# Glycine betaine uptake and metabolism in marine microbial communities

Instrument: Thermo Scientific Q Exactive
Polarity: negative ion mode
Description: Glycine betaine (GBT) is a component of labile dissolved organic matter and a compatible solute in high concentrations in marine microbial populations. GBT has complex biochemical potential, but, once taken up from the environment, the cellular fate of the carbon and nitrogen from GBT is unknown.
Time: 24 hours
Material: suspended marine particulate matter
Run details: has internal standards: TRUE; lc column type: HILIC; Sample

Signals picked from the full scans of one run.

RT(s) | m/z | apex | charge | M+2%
1150 | 146.0715 | 1.9e5 | - | -
1150 | 135.0555 | 1.8e5 | - | -
1150 | 151.0618 | 1.3e5 | - | -
1150 | 134.0714 | 1.3e5 | - | -
1150 | 110.0237 | 1.2e5 | - | -
1151 | 61.0360 | 2.9e5 | - | -
1151 | 164.0458 | 2.2e5 | - | -
1151 | 256.9111 | 1.6e5 | - | -
1151 | 178.0615 | 1.6e5 | - | -
1151 | 112.9982 | 1.5e5 | - | -
1152 | 100.0029 | 1.6e5 | - | -
1152 | 98.9657 | 9.6e4 | - | -
1153 | 76.9869 | 1.7e5 | - | -
1153 | 256.9468 | 1.6e5 | - | -
1156 | 133.9841 | 2.1e5 | - | -
1156 | 112.9845 | 1.4e5 | - | -
1156 | 198.9559 | 9.2e4 | - | -
1157 | 80.0106 | 1.5e5 | - | -
1157 | 105.9348 | 1.1e5 | - | -
1158 | 265.9101 | 1.6e5 | - | -
1159 | 104.0244 | 1.4e5 | - | -
1160 | 88.0029 | 1.5e5 | - | -
1160 | 84.0192 | 1.5e5 | - | -
1160 | 96.0556 | 1.4e5 | - | -
1160 | 140.0456 | 1.4e5 | - | -
1161 | 122.0349 | 6.4e5 | - | -
1161 | 66.0086 | 4.6e5 | - | -
1161 | 65.9973 | 3.5e5 | - | -
1161 | 60.9737 | 2.3e5 | - | -
1161 | 152.0457 | 2.2e5 | - | -
1161 | 164.0461 | 1.9e5 | - | -
1161 | 114.9352 | 1.1e5 | - | -
1162 | 89.0233 | 1.0e5 | - | -
1163 | 190.0730 | 2.0e5 | - | -
1163 | 184.0621 | 1.6e5 | - | -
1163 | 134.0714 | 1.2e5 | - | -
1163 | 214.9334 | 1.0e5 | - | -
1164 | 76.0028 | 2.9e5 | - | -
1164 | 67.0290 | 1.9e5 | - | -
1164 | 214.0806 | 1.5e5 | - | -
1165 | 61.0172 | 6.8e5 | - | -
1166 | 129.0912 | 1.6e5 | - | -
1167 | 246.9301 | 1.4e5 | - | -
1171 | 165.0187 | 1.1e5 | - | -
1173 | 265.9104 | 1.7e5 | - | -
1176 | 110.0237 | 1.5e5 | - | -
1176 | 90.0086 | 6.6e5 | - | -
1176 | 130.0401 | 6.4e5 | - | -
1176 | 159.0670 | 6.0e5 | - | -
1176 | 107.0240 | 5.9e5 | - | -
1176 | 110.0349 | 5.0e5 | - | -
1176 | 177.0776 | 4.3e5 | - | -
1176 | 147.0668 | 3.9e5 | - | -
1176 | 202.0732 | 3.7e5 | - | -
1176 | 201.0779 | 2.9e5 | - | -
1176 | 133.0398 | 2.9e5 | - | -
1176 | 205.0729 | 2.1e5 | - | -
1176 | 135.0668 | 1.9e5 | - | -
1176 | 123.0190 | 1.9e5 | - | -
1176 | 174.0667 | 1.8e5 | - | -
1176 | 210.0784 | 1.6e5 | - | -
1176 | 225.0893 | 1.4e5 | - | -
1177 | 149.0460 | 3.7e5 | - | -
1177 | 190.0731 | 2.8e5 | - | -
1177 | 173.0826 | 2.3e5 | - | -
1177 | 127.0502 | 2.0e5 | - | -
1177 | 134.0714 | 1.9e5 | - | -
1177 | 164.0821 | 1.9e5 | - | -
1177 | 139.0504 | 1.8e5 | - | -
1177 | 160.0621 | 1.6e5 | - | -
1177 | 179.0569 | 1.6e5 | - | -
1177 | 120.0193 | 1.4e5 | - | -
1178 | 105.9348 | 1.0e5 | - | -
1178 | 85.0284 | 9.2e4 | - | -
1179 | 152.0458 | 2.8e5 | - | -
1179 | 216.0889 | 2.5e5 | - | -
1179 | 184.0624 | 1.6e5 | - | -
1179 | 191.0569 | 1.4e5 | - | -
1179 | 100.0029 | 1.4e5 | - | -
1180 | 175.0620 | 6.1e5 | - | -
1180 | 123.0554 | 5.6e5 | - | -
1180 | 133.0510 | 5.5e5 | - | -
1180 | 108.0192 | 5.2e5 | - | -
1180 | 124.0506 | 4.9e5 | - | -
1180 | 93.0083 | 4.7e5 | - | -
1180 | 99.0189 | 4.6e5 | - | -
1180 | 65.9972 | 4.4e5 | - | -
1180 | 76.0028 | 3.8e5 | - | -
1180 | 94.0035 | 3.0e5 | - | -
1180 | 161.0461 | 3.0e5 | - | -
1180 | 140.0457 | 2.8e5 | - | -
1180 | 172.0623 | 2.7e5 | - | -
1180 | 150.0300 | 2.6e5 | - | -
1180 | 69.0082 | 2.5e5 | - | -
1180 | 113.0345 | 2.3e5 | - | -
1180 | 178.0617 | 2.1e5 | - | -
1180 | 138.0299 | 2.0e5 | - | -
1180 | 191.0934 | 1.8e5 | - | -
1180 | 151.0618 | 1.6e5 | - | -
1180 | 203.0936 | 1.3e5 | - | -
1182 | 60.8696 | 6.4e5 | - | -
1182 | 205.1594 | 1.8e5 | - | -
1183 | 154.0615 | 1.1e5 | - | -
1186 | 121.0397 | 5.2e5 | - | -
1186 | 94.0287 | 2.2e5 | - | -
1186 | 67.0290 | 2.1e5 | - | -
1186 | 61.9985 | 2.1e5 | - | -
1186 | 188.0572 | 1.6e5 | - | -
1187 | 116.0244 | 2.3e5 | - | -
1187 | 107.0373 | 1.7e5 | - | -
1187 | 274.9095 | 1.1e5 | - | -
1187 | 141.0006 | 9.5e4 | - | -
1188 | 146.0715 | 2.6e5 | - | -
1188 | 112.9982 | 1.6e5 | - | -
1188 | 213.0889 | 1.5e5 | - | -
1188 | 183.0670 | 1.3e5 | - | -
1188 | 108.0556 | 1.2e5 | - | -
1189 | 171.0670 | 5.4e5 | - | -
1189 | 146.0351 | 2.7e5 | - | -
1189 | 174.0668 | 2.0e5 | - | -
1189 | 119.0605 | 1.6e5 | - | -
1189 | 133.0592 | 1.5e5 | - | -
1189 | 210.0783 | 1.4e5 | - | -
1189 | 88.0029 | 1.4e5 | - | -
1190 | 186.0781 | 4.2e5 | - | -
1190 | 119.0241 | 2.8e5 | - | -
1190 | 61.0099 | 2.0e5 | - | -
1190 | 89.0133 | 1.9e5 | - | -
1190 | 112.9846 | 1.4e5 | - | -
1190 | 192.9717 | 1.2e5 | - | -
1190 | 135.0666 | 1.1e5 | - | -
1191 | 246.9301 | 1.9e5 | - | -
1191 | 222.9298 | 1.1e5 | - | -
1193 | 245.9138 | 1.8e5 | - | -
1193 | 200.0938 | 1.7e5 | - | -
1193 | 139.0504 | 1.7e5 | - | -
1194 | 114.9351 | 1.5e5 | - | -
1194 | 225.0891 | 9.9e4 | - | -
1196 | 134.9810 | 2.3e5 | - | -
1196 | 69.0082 | 1.7e5 | - | -
1196 | 104.0244 | 1.5e5 | - | -
1197 | 60.9784 | 2.0e5 | - | -
1197 | 171.1384 | 1.3e5 | - | -
1198 | 84.0192 | 2.1e5 | - | -
1198 | 133.9842 | 2.0e5 | - | -
1199 | 148.9611 | 3.9e5 | - | -
1199 | 265.9104 | 2.0e5 | - | -
1199 | 127.0503 | 1.3e5 | - | -
1199 | 72.9919 | 1.3e5 | - | -
1201 | 135.9442 | 1.6e5 | - | -
1202 | 61.0270 | 3.4e5 | - | -
1202 | 228.0891 | 2.3e5 | - | -
1204 | 61.0368 | 2.1e5 | - | -
1204 | 227.9810 | 2.0e5 | - | -
1205 | 61.0167 | 6.6e5 | - | -
1205 | 173.0826 | 2.4e5 | - | -
1205 | 216.0890 | 2.1e5 | - | -
1205 | 272.9245 | 1.9e5 | - | -
1205 | 210.0782 | 1.9e5 | - | -
1205 | 120.0193 | 1.7e5 | - | -
1205 | 98.9657 | 1.3e5 | - | -
1207 | 132.9834 | 6.1e5 | - | -
1207 | 210.0592 | 2.0e5 | - | -
1208 | 129.0912 | 1.7e5 | - | -
1208 | 203.9286 | 1.3e5 | - | -
1209 | 95.0240 | 6.6e5 | - | -
1209 | 65.9973 | 3.5e5 | - | -
1209 | 166.0616 | 3.1e5 | - | -
1209 | 111.0189 | 2.9e5 | - | -
1209 | 69.0082 | 2.4e5 | - | -
1209 | 227.9774 | 2.2e5 | - | -
1209 | 134.0715 | 1.9e5 | - | -
1209 | 127.0503 | 1.8e5 | - | -
1209 | 135.0303 | 1.6e5 | - | -
1209 | 89.0232 | 1.5e5 | - | -
1210 | 80.0106 | 1.4e5 | - | -
1211 | 193.0725 | 1.6e5 | - | -
1211 | 151.0617 | 1.5e5 | - | -
1211 | 138.0299 | 1.3e5 | - | -
1211 | 105.9348 | 1.1e5 | - | -
1212 | 97.0396 | 3.2e5 | - | -
1212 | 137.0348 | 2.9e5 | - | -
1212 | 113.0346 | 2.3e5 | - | -
1212 | 76.9868 | 2.1e5 | - | -
1212 | 190.0730 | 2.0e5 | - | -
1212 | 129.0296 | 1.8e5 | - | -
1212 | 98.0348 | 1.7e5 | - | -
1213 | 96.0556 | 1.6e5 | - | -
1213 | 174.0667 | 1.3e5 | - | -
1213 | 108.0387 | 1.3e5 | - | -
1215 | 61.0359 | 3.3e5 | - | -
1216 | 205.1595 | 1.3e5 | - | -
1217 | 188.9539 | 2.0e5 | - | -
1217 | 253.9028 | 1.4e5 | - | -
1217 | 114.9352 | 1.3e5 | - | -
1218 | 112.9981 | 1.4e5 | - | -
1220 | 61.0270 | 3.2e5 | - | -
1220 | 121.0285 | 3.2e5 | - | -
1221 | 206.9521 | 2.3e5 | - | -
1221 | 112.9846 | 1.6e5 | - | -
1221 | 192.9718 | 9.4e4 | - | -
1222 | 60.8695 | 6.8e5 | - | -
1223 | 255.2332 | 3.0e5 | - | -
1223 | 198.9557 | 1.4e5 | - | -
1223 | 61.0034 | 2.3e5 | - | -
1224 | 227.9802 | 2.0e5 | - | -
1225 | 179.0567 | 1.9e5 | - | -
1226 | 110.0349 | 6.0e5 | - | -
1226 | 65.9972 | 5.3e5 | - | -
1226 | 149.0460 | 4.1e5 | - | -
1226 | 60.9567 | 3.3e5 | - | -
1226 | 164.0459 | 3.2e5 | - | -
1226 | 94.0036 | 2.5e5 | - | -
1226 | 120.0193 | 2.3e5 | - | -
1226 | 127.0503 | 2.2e5 | - | -
1226 | 191.0570 | 1.7e5 | - | -
1226 | 210.0783 | 1.7e5 | - | -
1226 | 182.0566 | 1.2e5 | - | -
1227 | 140.9647 | 4.0e5 | - | -
1227 | 152.0458 | 3.4e5 | - | -
1227 | 96.0556 | 1.6e5 | - | -
1227 | 112.9981 | 1.1e5 | - | -
1227 | 129.0296 | 1.1e5 | - | -
1229 | 100.9845 | 4.2e5 | - | -
1229 | 60.9673 | 3.4e5 | - | -
1231 | 135.9443 | 1.0e5 | - | -
1232 | 132.9834 | 5.5e5 | - | -
1232 | 227.9775 | 2.1e5 | - | -
1232 | 159.0304 | 9.5e4 | - | -
1233 | 108.0193 | 5.8e5 | - | -
1233 | 90.0086 | 5.2e5 | - | -
1233 | 76.0028 | 4.6e5 | - | -
1233 | 69.0082 | 3.9e5 | - | -
1233 | 76.9869 | 3.9e5 | - | -
1233 | 84.0192 | 2.9e5 | - | -
1233 | 140.0456 | 2.8e5 | - | -
1233 | 173.0826 | 2.7e5 | - | -
1233 | 67.0290 | 2.5e5 | - | -
1233 | 94.0287 | 2.2e5 | - | -
1233 | 139.0504 | 2.2e5 | - | -
1233 | 135.0554 | 2.0e5 | - | -
1233 | 138.0300 | 2.0e5 | - | -
1233 | 110.0236 | 1.8e5 | - | -
1233 | 108.0557 | 1.7e5 | - | -
1233 | 185.0827 | 1.6e5 | - | -
1233 | 191.0934 | 1.5e5 | - | -
1233 | 165.0776 | 1.5e5 | - | -
1234 | 256.9113 | 1.3e5 | - | -
1235 | 280.9059 | 1.7e5 | - | -
1235 | 128.0343 | 1.4e5 | - | -
1235 | 112.9982 | 1.3e5 | - | -
1235 | 246.9300 | 1.2e5 | - | -
1236 | 187.0621 | 3.5e5 | - | -
1236 | 202.0731 | 3.3e5 | - | -
1236 | 172.0622 | 3.1e5 | - | -
1236 | 190.0730 | 3.0e5 | - | -
1236 | 198.0780 | 2.9e5 | - | -
1236 | 216.0889 | 2.6e5 | - | -
1236 | 123.0190 | 2.3e5 | - | -
1236 | 210.0783 | 2.1e5 | - | -
1236 | 174.0667 | 1.8e5 | - | -
1236 | 191.0570 | 1.7e5 | - | -
1236 | 200.0938 | 1.4e5 | - | -
1236 | 162.0778 | 1.2e5 | - | -
1236 | 161.0826 | 1.2e5 | - | -
1237 | 175.0619 | 6.8e5 | - | -
1237 | 157.0512 | 6.8e5 | - | -
1237 | 118.0400 | 6.4e5 | - | -
1237 | 123.0554 | 5.8e5 | - | -
1237 | 162.0666 | 5.1e5 | - | -
1237 | 121.0397 | 5.0e5 | - | -
1237 | 138.0663 | 4.8e5 | - | -
1237 | 189.0777 | 4.8e5 | - | -
1237 | 125.0346 | 4.7e5 | - | -
1237 | 186.0781 | 4.6e5 | - | -
1237 | 147.0668 | 4.6e5 | - | -
1237 | 177.0775 | 4.0e5 | - | -
1237 | 114.0186 | 3.5e5 | - | -
1237 | 144.0559 | 3.4e5 | - | -
1237 | 146.0715 | 3.3e5 | - | -
1237 | 161.0461 | 3.2e5 | - | -
1237 | 166.0615 | 3.0e5 | - | -
1237 | 133.0398 | 2.9e5 | - | -
1237 | 150.0301 | 2.8e5 | - | -
1237 | 146.0351 | 2.5e5 | - | -
1237 | 178.0617 | 2.5e5 | - | -
1237 | 156.9424 | 2.5e5 | - | -
1237 | 101.0345 | 2.3e5 | - | -
1237 | 179.0567 | 2.2e5 | - | -
1237 | 134.0715 | 2.1e5 | - | -
1237 | 174.0779 | 2.1e5 | - | -
1237 | 205.0728 | 2.0e5 | - | -
1237 | 215.0740 | 1.7e5 | - | -
1237 | 228.0890 | 1.7e5 | - | -
1237 | 112.9845 | 1.7e5 | - | -
1237 | 164.0823 | 1.6e5 | - | -
1237 | 129.0296 | 1.1e5 | - | -
1237 | 232.0841 | 1.0e5 | - | -
1237 | 137.0459 | 8.9e4 | - | -
1238 | 214.0786 | 1.3e5 | - | -
1239 | 60.9733 | 2.3e5 | - | -
1240 | 61.9986 | 2.0e5 | - | -
1241 | 129.0912 | 1.6e5 | - | -
1241 | 337.9067 | 1.5e5 | - | -
1242 | 227.9757 | 1.8e5 | - | -
1245 | 60.9569 | 3.3e5 | - | -
1245 | 114.9352 | 1.5e5 | - | -
1246 | 88.0028 | 1.7e5 | - | -
1249 | 61.0098 | 2.0e5 | - | -
1250 | 161.0826 | 1.4e5 | - | -
1250 | 183.0669 | 1.3e5 | - | -
1250 | 245.9139 | 1.1e5 | - | -
1251 | 256.9468 | 1.7e5 | - | -
1251 | 108.0386 | 1.7e5 | - | -
1251 | 222.9148 | 1.1e5 | - | -
1253 | 133.0510 | 6.0e5 | - | -
1253 | 138.0663 | 5.3e5 | - | -
1253 | 90.0086 | 3.9e5 | - | -
1253 | 67.0290 | 2.6e5 | - | -
1253 | 135.0555 | 2.5e5 | - | -
1253 | 96.0556 | 2.3e5 | - | -
1253 | 98.0348 | 2.3e5 | - | -
1253 | 228.0891 | 2.1e5 | - | -
1253 | 210.0782 | 1.5e5 | - | -
1253 | 156.0559 | 1.5e5 | - | -
1253 | 84.0273 | 1.0e5 | - | -
1254 | 60.8695 | 4.7e5 | - | -
1254 | 176.0823 | 8.9e4 | - | -
1254 | 60.9567 | 3.6e5 | - | -
1254 | 61.0039 | 3.2e5 | - | -
1254 | 108.0556 | 1.8e5 | - | -
1254 | 204.0887 | 1.1e5 | - | -
1254 | 135.0667 | 9.0e4 | - | -
1255 | 107.0240 | 6.6e5 | - | -
1255 | 149.0461 | 4.8e5 | - | -
1255 | 121.0397 | 4.4e5 | - | -
1255 | 205.0728 | 2.0e5 | - | -
1255 | 110.0430 | 1.9e5 | - | -
1255 | 164.0822 | 1.6e5 | - | -
1255 | 191.0935 | 1.5e5 | - | -
1255 | 203.0570 | 1.2e5 | - | -
1255 | 126.0299 | 1.1e5 | - | -
1256 | 150.0301 | 2.2e5 | - | -
1256 | 205.1595 | 1.7e5 | - | -
1256 | 115.0139 | 1.2e5 | - | -
1257 | 61.0269 | 3.1e5 | - | -
1257 | 171.1384 | 1.3e5 | - | -
1257 | 165.0775 | 1.3e5 | - | -
1258 | 73.0157 | 1.6e5 | - | -
1259 | 213.0736 | 1.6e5 | - | -
1259 | 147.0303 | 1.1e5 | - | -
1260 | 105.9349 | 8.9e4 | - | -
1261 | 93.0083 | 4.9e5 | - | -
1261 | 248.9225 | 2.8e5 | - | -
1261 | 72.9919 | 2.1e5 | - | -
1261 | 100.0029 | 1.8e5 | - | -
1261 | 135.0190 | 1.3e5 | - | -
1261 | 177.0411 | 1.2e5 | - | -
1261 | 243.1001 | 1.1e5 | - | -
1262 | 84.0192 | 1.9e5 | - | -
1262 | 256.9112 | 1.8e5 | - | -
1262 | 112.9981 | 1.5e5 | - | -
1262 | 151.0505 | 1.3e5 | - | -
1262 | 214.9335 | 1.0e5 | - | -
1263 | 188.9539 | 1.6e5 | - | -
1264 | 61.0174 | 4.0e5 | - | -
1264 | 227.9750 | 2.0e5 | - | -
1264 | 191.0934 | 1.9e5 | - | -
1264 | 156.0560 | 1.1e5 | - | -
1265 | 89.0133 | 1.5e5 | - | -
1266 | 171.0670 | 6.3e5 | - | -
1266 | 157.0512 | 6.1e5 | - | -
1266 | 61.0270 | 3.1e5 | - | -
1266 | 146.0715 | 2.4e5 | - | -
1266 | 174.0667 | 1.6e5 | - | -
1266 | 134.0715 | 1.5e5 | - | -
1266 | 161.0825 | 1.5e5 | - | -
1267 | 60.9786 | 3.2e5 | - | -
1267 | 94.9919 | 3.2e5 | - | -
1267 | 146.0351 | 2.7e5 | - | -
1267 | 227.9783 | 2.2e5 | - | -
1267 | 201.0778 | 2.2e5 | - | -
1267 | 98.0349 | 2.0e5 | - | -
1267 | 179.0569 | 1.8e5 | - | -
1267 | 158.0351 | 1.2e5 | - | -
1267 | 149.0349 | 1.2e5 | - | -
1267 | 185.0827 | 1.1e5 | - | -
1268 | 127.0503 | 2.3e5 | - | -
1268 | 238.9487 | 2.3e5 | - | -
1269 | 173.0462 | 3.7e5 | - | -
1269 | 180.9575 | 3.3e5 | - | -
1269 | 140.0457 | 2.4e5 | - | -
1269 | 138.0300 | 2.3e5 | - | -
1269 | 135.0303 | 2.2e5 | - | -
1269 | 200.0938 | 1.8e5 | - | -
1269 | 154.0614 | 1.5e5 | - | -
1269 | 232.9241 | 9.6e4 | - | -
1269 | 119.0604 | 8.8e4 | - | -
1269 | 160.0623 | 8.0e4 | - | -
1270 | 222.9147 | 1.2e5 | - | -
